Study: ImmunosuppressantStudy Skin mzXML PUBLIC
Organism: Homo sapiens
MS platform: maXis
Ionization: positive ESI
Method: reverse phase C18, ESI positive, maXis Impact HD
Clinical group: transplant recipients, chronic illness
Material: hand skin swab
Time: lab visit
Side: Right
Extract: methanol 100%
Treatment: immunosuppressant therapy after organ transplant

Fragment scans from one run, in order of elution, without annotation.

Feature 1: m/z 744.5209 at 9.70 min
"m/z","intensidad"
"744.5203","100"
"173.1556","45"
"741.5824","42"
"742.5796","39"
"281.2478","27"
"115.1118","19"
"309.2842","18"
"487.3120","11"
"133.0902","10"
"370.2535","10"
"466.3202","10"
"123.0378","10"
"233.1719","9"
"311.2123","9"
"371.2417","8"
"461.2768","8"
"737.4924","8"
"495.3355","8"

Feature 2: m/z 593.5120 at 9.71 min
"m/z","intensidad"
"593.5127","100"
"591.4565","11"
"591.4989","8"
"181.0789","6"
"284.2635","6"
"283.2613","5"
"249.0374","5"
"159.1191","5"
"590.4852","5"
"309.1255","4"
"591.3951","4"
"116.0694","4"
"285.2721","4"
"590.3643","4"
"151.1490","4"
"231.0588","4"
"119.0844","4"
"323.1247","4"
"255.2288","4"
"307.1539","4"
"480.1147","4"
"138.0634","3"
"163.1022","3"
"191.1068","3"
"319.2488","3"
"527.3995","3"
"311.3212","3"
"386.9627","3"
"263.9617","3"
"269.2524","3"
"590.5327","3"
"309.3269","3"
"147.1229","2"

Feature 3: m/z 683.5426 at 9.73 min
"m/z","intensidad"
"683.5426","100"
"680.7141","12"
"681.2188","12"
"680.4655","11"
"117.0896","11"
"256.2361","8"
"680.5622","7"
"175.1323","7"
"680.9691","6"
"233.1773","6"
"385.2387","6"
"409.2706","6"
"371.2417","6"
"401.2307","6"
"403.2444","6"
"399.2157","5"
"681.4736","5"
"546.3758","5"
"681.5166","5"
"87.0454","5"
"679.4609","5"
"255.2288","4"
"438.2837","4"
"496.3290","4"
"681.5670","4"
"613.5226","4"
"327.2386","4"
"380.2464","4"
"530.3445","4"
"179.1084","4"
"359.2030","4"
"626.4208","4"
"428.2835","4"
"380.7320","3"

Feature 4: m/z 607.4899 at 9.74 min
"m/z","intensidad"
"607.4902","100"
"605.5054","53"
"93.0719","10"
"605.4279","9"
"283.1605","8"
"408.3415","7"
"97.0679","7"
"309.2832","7"
"327.3339","7"
"83.0825","7"
"434.2657","6"
"137.0945","6"
"205.1625","6"
"307.1819","6"
"433.2661","6"
"217.0769","6"
"281.2468","6"
"333.0113","6"
"337.1926","6"
"603.3754","6"
"139.1142","6"
"604.4958","6"
"604.4312","5"
"537.2493","5"
"253.2073","4"
"605.3669","4"
"197.0813","4"

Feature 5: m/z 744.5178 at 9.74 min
"m/z","intensidad"
"744.5186","100"
"741.5886","56"
"281.2474","36"
"742.5968","31"
"173.1532","27"
"214.1577","15"
"679.4590","15"
"174.1572","14"
"231.1983","14"
"117.0923","12"
"233.1734","12"
"311.2229","12"
"369.2661","12"
"445.3141","12"
"253.2141","12"
"307.2661","12"
"115.1103","12"
"333.2095","12"
"457.3035","12"
"401.2284","11"
"175.1303","10"
"308.2620","10"
"291.1528","10"
"239.1330","10"
"515.3545","10"
"474.6542","9"

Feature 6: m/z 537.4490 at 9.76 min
"m/z","intensidad"
"537.4465","100"
"283.2844","12"
"194.0221","8"
"247.1364","8"
"321.1443","8"
"371.2135","7"
"197.0714","7"
"308.1806","7"
"181.1207","7"
"104.9999","7"
"227.1761","7"
"252.2720","7"
"107.0836","7"
"179.0735","7"
"191.0131","7"
"255.1299","7"
"264.1885","7"
"390.9015","7"
"475.2917","7"
"142.0703","6"
"175.0167","6"
"186.1617","6"
"517.2968","6"
"281.3058","5"

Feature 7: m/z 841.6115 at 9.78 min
"m/z","intensidad"
"173.1553","100"
"839.6082","68"
"838.6359","48"
"841.6022","46"
"289.2421","44"
"837.6432","40"
"117.0909","38"
"115.1104","37"
"231.1995","34"
"445.3252","26"
"371.2476","24"
"429.2798","24"
"771.5751","24"
"504.3659","23"
"186.1236","22"
"649.4097","22"
"487.3135","22"
"775.6134","22"
"679.4421","21"
"81.0671","20"
"191.0735","20"
"255.0566","20"
"313.1845","19"
"619.4493","19"
"481.3453","18"
"839.7689","18"
"271.2458","18"
"795.5463","18"
"839.0477","17"
"86.8972","17"
"174.1656","17"
"531.3315","17"
"532.4323","17"
"728.5048","17"

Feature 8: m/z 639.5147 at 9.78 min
"m/z","intensidad"
"639.5166","100"
"637.5341","13"
"283.2639","10"
"255.2359","6"
"284.2755","5"
"311.2875","5"
"327.1996","4"
"233.0761","4"
"637.7397","4"
"281.2179","3"
"151.1084","3"
"329.2070","3"
"332.2190","3"
"431.3028","3"
"149.1345","3"
"313.1577","3"
"312.3033","2"
"217.1176","2"
"269.2521","2"
"357.2415","2"
"175.1379","2"
"439.3373","2"
"136.1190","2"
"171.1237","2"
"256.1200","2"
"301.1461","2"
"309.2814","2"
"636.5103","2"
"636.5685","2"
"253.1944","2"
"355.9756","2"
"432.9836","2"
"637.1835","2"
"99.0433","2"
"134.1074","2"
"281.2551","2"

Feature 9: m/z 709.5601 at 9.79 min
"m/z","intensidad"
"709.5584","100"
"707.5786","13"
"133.1038","10"
"133.0880","9"
"687.4647","9"
"173.1486","9"
"281.2501","8"
"639.4880","8"
"706.8244","8"
"151.1123","7"
"431.2756","7"
"301.2040","7"
"687.1380","7"
"147.0841","7"
"361.2338","6"
"451.2710","6"
"139.1139","6"
"127.1097","6"
"401.2311","6"
"90.0629","5"
"125.0948","5"
"229.1071","5"
"400.2166","5"
"409.9480","5"
"120.9862","5"
"124.0878","5"
"223.1539","5"
"261.1127","5"
"371.2533","5"
"389.2533","5"
"487.8333","5"
"184.0996","5"
"263.1665","5"
"309.1846","5"
"397.2119","5"
"215.1487","5"

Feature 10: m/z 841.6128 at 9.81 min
"m/z","intensidad"
"173.1547","100"
"231.1952","70"
"839.6378","67"
"115.1100","36"
"117.0931","35"
"233.1744","35"
"838.6392","33"
"841.6075","28"
"243.1794","25"
"175.1333","23"
"429.2801","22"
"371.2392","21"
"307.2456","21"
"311.2163","20"
"167.1070","19"
"174.1578","19"
"837.6325","18"
"189.1470","18"
"159.1355","17"
"139.0740","17"
"369.2628","17"
"331.2276","17"
"388.2840","17"
"309.2826","16"
"488.3262","16"
"189.1871","15"
"291.2191","15"
"662.4406","15"
"556.3599","15"
"602.3475","15"

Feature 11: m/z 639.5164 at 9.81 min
"m/z","intensidad"
"639.5180","100"
"637.5341","25"
"255.2308","11"
"283.2647","9"
"327.1969","6"
"329.2065","5"
"309.2810","4"
"224.0979","4"
"151.1157","4"
"233.0740","4"
"284.2638","3"
"636.5318","3"
"297.2768","3"
"310.2808","3"
"225.1036","3"
"249.1187","3"
"85.1003","3"
"251.1187","3"
"259.1277","3"
"213.1190","3"
"328.3212","3"
"637.9617","3"
"343.2216","3"
"637.7427","3"
"365.1529","3"
"161.1374","3"
"355.2396","3"
"208.1135","2"
"233.0241","2"
"256.1040","2"
"445.2099","2"
"269.1396","2"
"176.1214","2"
"411.3123","2"
"204.1537","2"
"256.2362","2"

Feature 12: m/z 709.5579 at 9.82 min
"m/z","intensidad"
"709.5565","100"
"707.5705","31"
"401.2283","26"
"706.4944","10"
"707.4618","8"
"281.2484","6"
"173.1429","6"
"389.2470","6"
"361.2394","6"
"145.1001","6"
"151.1071","5"
"209.1126","5"
"362.2427","5"
"639.5000","5"
"157.1256","4"
"325.2731","4"
"481.3467","4"
"231.2007","4"
"706.8073","4"
"341.2375","4"
"413.2657","4"
"284.2717","4"
"343.2389","4"
"295.1915","4"
"549.1638","4"
"599.0432","4"
"687.1357","4"
"706.6425","4"
"153.0889","4"
"425.2723","4"
"687.7988","4"
"706.1505","4"
"706.5694","4"
"167.1073","4"
"575.4743","4"
"707.1788","4"

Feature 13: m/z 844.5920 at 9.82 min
"m/z","intensidad"
"844.5944","100"
"173.1548","21"
"842.6783","10"
"115.1120","9"
"487.3283","9"
"775.5962","8"
"842.2451","8"
"243.1794","8"
"214.1546","7"
"369.2570","6"
"231.1969","6"
"841.5673","5"
"185.1371","5"
"842.6282","5"
"841.9230","5"
"842.1129","5"
"370.2634","5"
"842.5921","5"
"289.2356","5"
"429.2870","5"
"842.3177","5"
"309.2821","4"
"311.2174","4"
"331.2070","4"
"561.3968","4"
"161.1273","4"
"782.8562","4"
"233.1747","4"
"603.4135","4"
"841.1164","4"
"312.2153","4"
"427.2990","4"
"125.0814","4"
"359.2582","4"
"393.2632","4"

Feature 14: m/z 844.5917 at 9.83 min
"m/z","intensidad"
"844.5929","100"
"173.1540","17"
"231.1955","13"
"115.1117","10"
"185.1365","9"
"125.0992","7"
"117.0898","7"
"311.2157","6"
"369.2619","6"
"289.2404","6"
"841.2227","6"
"429.2893","6"
"87.0439","6"
"840.8732","5"
"841.6198","5"
"387.2710","5"
"233.1767","5"
"841.1292","5"
"174.1539","5"
"543.3879","5"
"505.2991","4"
"843.0844","4"
"842.6255","4"
"116.1088","4"
"319.1879","4"
"842.6655","4"
"283.2605","4"
"371.2447","4"
"733.4922","4"
"226.9539","4"
"603.4135","4"
"347.2779","4"
"841.5720","4"
"840.6346","4"

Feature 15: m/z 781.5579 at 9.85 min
"m/z","intensidad"
"255.2292","100"
"283.2659","93"
"269.2467","90"
"173.1551","52"
"175.1340","50"
"429.2979","38"
"779.5906","26"
"270.2519","25"
"284.2641","24"
"227.2025","23"
"233.1733","23"
"779.4985","22"
"207.1387","22"
"737.4974","22"
"109.1032","21"
"287.1632","21"
"497.3211","21"
"87.0429","20"
"241.2176","20"
"273.1975","20"
"532.3449","20"
"99.0456","20"
"216.9210","20"
"231.1935","20"
"485.3557","20"
"313.1958","19"
"319.1914","19"
"95.0884","18"
"484.3690","18"
"497.8377","18"
"292.1828","18"
"471.2738","18"
"472.2961","18"
"587.5508","18"
"510.3252","18"
"552.3698","18"

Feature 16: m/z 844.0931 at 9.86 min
"m/z","intensidad"
"844.0906","100"
"173.1535","17"
"841.6118","6"
"429.2838","5"
"231.1944","5"
"115.1107","5"
"185.1367","5"
"371.2377","4"
"117.0919","3"
"174.1545","3"
"255.1599","3"
"369.2578","3"
"387.2733","3"
"841.6741","3"
"311.2199","3"
"116.1272","3"
"841.9296","3"
"289.2386","2"
"233.1744","2"
"313.2023","2"
"119.1011","2"
"175.1338","2"
"485.3464","2"
"348.2879","2"
"487.3154","2"
"545.3652","2"
"601.4316","2"
"488.3265","2"
"841.1409","2"

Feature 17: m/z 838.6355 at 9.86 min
"m/z","intensidad"
"173.1535","100"
"115.1114","51"
"231.1963","45"
"838.6403","42"
"175.1337","38"
"233.1791","31"
"117.0927","29"
"311.2942","23"
"487.3216","20"
"581.4222","17"
"835.6346","17"
"159.1366","16"
"387.2741","15"
"485.3560","15"
"371.2345","14"
"289.2377","14"
"251.1283","13"
"207.1394","13"
"429.2791","13"
"87.0415","12"
"582.4134","12"
"427.3094","12"
"409.2712","12"
"783.2246","11"
"583.4340","11"
"369.2621","11"
"174.1548","10"
"307.2540","10"
"116.1135","10"
"244.1215","10"
"553.3489","10"
"555.3611","10"

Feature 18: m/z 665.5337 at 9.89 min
"m/z","intensidad"
"665.5316","100"
"663.5498","28"
"283.2655","15"
"309.2771","10"
"282.2539","5"
"281.2498","4"
"233.1740","4"
"311.2942","3"
"313.2036","3"
"385.2330","3"
"87.0458","3"
"438.2890","3"
"198.8674","3"
"310.2808","3"
"439.3469","3"
"269.2588","3"
"117.0906","3"
"663.3564","3"
"135.1079","2"
"396.9368","2"
"466.8030","2"
"351.2051","2"
"370.7608","2"
"409.2769","2"
"487.3309","2"
"387.2444","2"
"416.2664","2"
"255.0853","2"
"284.2690","2"
"400.2367","2"
"215.1561","2"
"219.1766","2"
"511.7886","2"
"247.8318","2"
"282.1337","2"
"663.9114","2"

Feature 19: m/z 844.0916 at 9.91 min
"m/z","intensidad"
"844.0908","100"
"173.1530","7"
"117.0915","6"
"841.5913","5"
"115.1114","5"
"841.6196","5"
"311.2183","4"
"371.2406","4"
"485.3392","4"
"841.2235","4"
"840.6569","3"
"289.2369","3"
"840.6098","3"
"309.2735","3"
"231.1981","3"
"214.1572","3"
"429.2752","3"
"283.2671","3"
"369.2599","2"
"345.1887","2"
"543.3978","2"
"185.1304","2"
"107.9663","2"
"387.2725","2"
"389.2499","2"
"690.5015","2"
"233.1806","2"
"659.4716","2"
"487.3198","2"
"546.3593","2"

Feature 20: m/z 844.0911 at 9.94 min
"m/z","intensidad"
"844.0909","100"
"841.8927","11"
"841.5538","10"
"841.2061","9"
"173.1545","9"
"841.1003","8"
"841.6541","7"
"827.9978","7"
"200.9539","6"
"841.9406","6"
"174.1598","6"
"214.1612","6"
"316.3233","5"
"842.3495","5"
"319.2236","5"
"116.1165","5"
"184.1429","5"
"215.1445","5"
"429.2846","5"
"444.3104","5"
"115.1143","5"
"310.9240","5"
"427.3071","5"
"842.1816","5"
"371.2428","4"
"120.0025","4"
"163.1967","4"
"461.7912","4"
"463.2945","4"
"717.5706","4"
"841.4822","4"
"841.8096","4"
"353.9460","4"
"592.8113","4"
"640.8820","4"
"836.0916","4"
